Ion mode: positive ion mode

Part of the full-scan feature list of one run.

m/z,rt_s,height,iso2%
769.162,314,2.3e1,-
112.021,314,2.0e1,-
401.166,314,5.0e1,-
105.036,314,2.8e1,-
123.050,314,1.9e1,-
742.215,314,1.2e1,-
110.019,315,1.2e1,-
877.176,315,1.2e1,-
633.097,317,2.7e1,-
1322.321,317,1.3e1,-
1479.418,317,1.3e1,-
713.240,317,1.1e1,-
1040.199,318,4.4e1,-
983.259,318,2.8e1,-
469.051,318,1.8e1,-
593.068,318,1.5e1,-
493.355,318,3.2e1,-
541.138,318,2.2e1,-
999.234,319,2.1e1,-
1501.343,319,1.9e1,-
565.171,319,1.7e1,-
830.184,319,5.1e1,-
301.081,319,4.4e1,-
562.061,320,1.6e1,-
211.103,320,1.6e1,-
846.240,320,5.4e1,-
393.206,321,4.6e1,-
416.276,321,4.4e1,-
143.963,321,1.0e1,-
816.194,322,2.0e1,-
158.007,322,8.1e0,-
816.231,322,2.3e1,-
130.974,323,3.3e1,-
185.995,323,2.0e1,-
155.004,323,2.9e1,-
867.289,324,2.0e1,-
303.100,325,9.1e0,-
684.195,325,2.3e1,-
801.225,325,1.9e1,-
155.010,326,2.9e1,-
